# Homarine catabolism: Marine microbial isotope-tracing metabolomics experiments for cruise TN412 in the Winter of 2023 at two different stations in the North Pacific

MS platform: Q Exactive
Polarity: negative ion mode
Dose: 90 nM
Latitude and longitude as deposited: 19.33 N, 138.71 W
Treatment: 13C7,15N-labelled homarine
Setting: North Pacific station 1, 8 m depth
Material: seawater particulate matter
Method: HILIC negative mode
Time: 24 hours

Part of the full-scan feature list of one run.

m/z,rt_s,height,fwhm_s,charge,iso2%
135.944,480,4.5e5,77,-,-
162.959,489,3.9e5,4,-,-
228.932,489,3.7e5,4,-,-
61.002,490,2.6e5,6,-,-
116.928,491,3.5e5,74,-,-
106.040,493,9.3e5,4,-,-
83.024,493,3.2e5,4,-,-
88.987,500,3.4e5,103,-,-
124.990,508,2.5e5,5,-,-
128.034,509,1.6e6,15,1,-
124.990,512,3.8e5,17,-,-
61.001,517,3.0e5,6,-,-
61.987,521,2.9e6,4,-,-
116.928,525,3.3e5,22,-,-
80.964,527,6.5e5,10,-,-
61.987,529,2.7e6,50,-,-
106.040,530,7.2e5,6,-,-
80.964,530,6.2e5,34,-,-
83.024,533,2.6e5,8,-,-
150.041,541,3.5e5,12,-,-
106.040,542,5.7e5,4,-,-
75.008,543,4.2e5,6,-,-
75.008,547,6.0e5,8,-,-
166.054,553,2.2e6,551,-,-
94.980,554,2.5e6,379,-,-
76.969,555,3.8e5,313,-,-
172.957,559,4.1e5,54,-,-
248.973,577,4.5e7,4,1,-
61.987,577,6.2e6,3,-,-
100.985,577,5.5e5,4,-,-
106.040,577,3.7e5,6,-,-
80.011,577,2.5e5,4,-,-
62.996,582,5.5e6,632,1,-
180.842,583,8.0e5,27,-,-
160.842,583,5.9e5,19,-,-
80.916,586,5.1e7,19,-,-
78.918,586,4.3e7,19,-,-
142.916,586,4.6e6,21,-,-
140.918,586,4.5e6,20,-,-
61.001,586,6.6e5,23,-,-
162.840,586,3.2e5,19,-,-
178.844,587,6.4e5,27,-,-
158.844,587,3.4e5,19,-,-
61.115,587,2.6e5,36,-,-
61.995,589,7.3e6,627,-,-
177.869,589,2.7e5,17,-,-
184.822,590,1.0e6,29,-,-
106.040,591,6.1e5,5,-,-
252.884,591,3.7e5,27,-,-
254.882,591,3.6e5,28,-,-
83.024,591,2.4e5,5,-,-
182.824,594,2.1e6,28,-,-
180.826,594,1.1e6,28,-,-
218.896,594,2.8e5,25,-,-
106.040,601,3.4e5,4,-,-
61.987,603,1.4e6,7,-,-
106.040,607,3.6e5,10,-,-
61.987,608,1.5e6,8,-,-
140.918,611,4.6e5,8,-,-
90.970,611,2.5e5,29,-,-
80.964,615,4.4e5,29,-,-
61.001,617,3.5e5,33,-,-
92.927,619,2.5e5,4,-,-
187.097,621,3.2e5,11,1,-
61.001,621,2.9e5,4,-,-
106.040,622,3.8e5,6,-,-
134.894,623,5.7e5,9,-,-
136.877,624,3.0e5,10,-,-
61.987,625,1.7e6,15,-,-
244.083,625,4.3e5,8,1,-
155.001,627,1.2e6,11,-,-
208.934,627,4.9e5,13,-,-
138.875,627,4.2e5,19,-,-
136.877,627,3.8e5,9,-,-
88.987,628,3.0e5,19,-,-
92.927,633,1.6e6,25,-,-
94.924,634,1.2e6,23,-,-
246.057,634,4.3e5,33,-,-
146.866,634,2.9e5,23,-,-
144.869,636,2.8e5,21,-,-
106.040,643,2.8e5,4,-,-
70.945,647,2.5e5,21,-,-
80.916,650,3.0e5,18,-,-
70.945,678,1.8e6,18,-,-
72.942,678,1.6e6,18,-,-
140.975,678,5.1e5,14,-,-
195.976,678,4.4e5,12,-,-
87.971,678,4.3e5,15,-,-
193.979,678,3.6e5,12,-,-
74.939,678,3.1e5,16,-,-
89.969,678,3.1e5,12,-,-
142.972,679,4.9e5,15,-,-
61.987,680,8.1e6,25,-,-
184.007,681,3.2e5,30,1,-
96.969,683,5.4e6,41,1,41
144.869,685,5.9e5,4,-,-
146.866,685,5.8e5,4,-,-
88.003,685,3.2e5,23,-,-
92.927,686,2.0e6,5,-,-
94.924,686,1.5e6,5,-,-
130.888,686,6.5e5,4,-,-
128.891,686,5.3e5,5,1,-
132.885,686,2.6e5,4,-,-
96.921,686,2.6e5,4,-,-
134.894,687,9.0e5,7,-,-
208.934,687,5.6e5,5,-,-
80.916,687,3.8e5,5,-,-
78.918,687,2.8e5,33,-,-
136.891,687,2.8e5,7,-,-
215.033,687,2.5e5,5,-,-
90.970,690,3.9e5,6,-,-
255.233,692,2.7e5,218,-,-
115.003,696,1.4e6,10,1,-
166.054,697,6.4e5,209,-,-
71.013,697,3.9e5,12,-,-
173.957,702,4.7e5,11,1,-
174.954,702,3.0e5,11,-,-
95.975,702,2.9e5,12,-,-
94.979,703,9.0e6,17,-,-
172.957,703,4.8e6,12,-,-
154.947,703,1.8e6,12,-,-
76.969,703,1.2e6,17,-,-
208.934,703,8.4e5,12,-,-
232.925,703,6.7e5,9,-,-
116.928,703,4.4e5,18,-,-
194.939,703,4.2e5,13,-,-
210.931,703,3.8e5,12,-,-
286.912,703,3.5e5,11,-,-
96.976,703,3.3e5,9,-,-
194.906,703,2.7e5,21,-,-
310.903,703,2.5e5,9,-,-
178.036,703,2.4e5,12,-,-
61.987,704,3.6e6,18,-,-
95.979,704,4.6e5,10,-,-
165.040,707,2.6e5,12,-,-
116.928,708,4.5e5,6,-,-
95.979,708,3.9e5,11,-,-
124.006,709,4.4e5,13,-,-
128.032,715,1.1e6,13,1,7
61.987,725,2.4e6,31,-,-
267.073,726,5.2e6,11,1,2
276.103,726,2.5e5,11,-,-
145.061,728,4.4e5,13,1,-
289.055,728,3.9e5,13,1,-
116.928,730,5.0e5,25,-,-
341.109,732,5.8e5,11,1,-
121.028,733,6.7e5,13,-,-
165.019,735,1.8e6,19,-,-
121.029,737,7.9e5,7,-,-
116.927,739,5.3e5,4,-,-
116.928,746,6.1e5,13,-,-
156.942,750,2.9e5,32,-,-
80.964,752,4.6e5,106,-,-
104.034,754,3.5e5,7,-,-
61.987,755,1.9e6,9,-,-
90.970,757,5.2e5,33,-,-
106.040,759,3.3e5,4,-,-
61.987,760,1.8e6,8,-,-
61.001,760,2.8e5,7,-,-
102.055,763,3.1e5,5,-,-
168.027,767,5.2e5,13,1,7
146.045,768,3.7e6,9,1,6
152.059,768,1.0e6,9,-,-
147.042,768,8.4e5,8,1,16
151.062,768,7.7e5,8,-,-
102.055,768,6.2e5,8,1,5
128.034,768,5.1e5,10,1,5
157.015,768,2.6e5,217,-,-
61.987,770,1.9e6,8,-,-
90.970,778,5.5e5,17,-,-
61.987,782,1.7e6,14,-,-
132.029,782,5.4e5,8,1,-
90.970,790,5.6e5,4,-,-
61.987,793,1.6e6,9,-,-
156.942,793,3.1e5,125,-,-
80.964,796,5.0e5,20,-,-
61.987,798,1.5e6,4,-,-
90.970,799,6.6e5,42,-,-
106.040,804,2.8e5,4,-,-
117.018,805,6.9e5,10,1,-
147.029,805,3.7e5,11,-,-
133.013,812,1.8e6,8,1,-
61.987,813,1.6e6,23,-,-
106.040,820,4.2e5,6,-,-
103.998,824,2.6e5,29,-,-
179.056,825,3.1e5,11,-,-
175.024,836,5.0e5,9,1,-
103.003,837,3.0e5,10,-,-
61.987,839,1.3e6,8,-,-
61.001,842,2.5e5,13,-,-
133.013,843,1.6e6,10,1,3
61.987,843,1.3e6,10,-,-
165.019,844,8.9e5,10,1,-
121.028,845,2.9e5,11,-,-
90.970,852,6.0e5,36,-,-
61.987,854,1.3e6,17,-,-
103.998,855,4.4e5,15,-,-
106.040,862,3.1e5,12,-,-
135.944,870,3.1e5,114,-,-
61.987,874,1.3e6,7,-,-
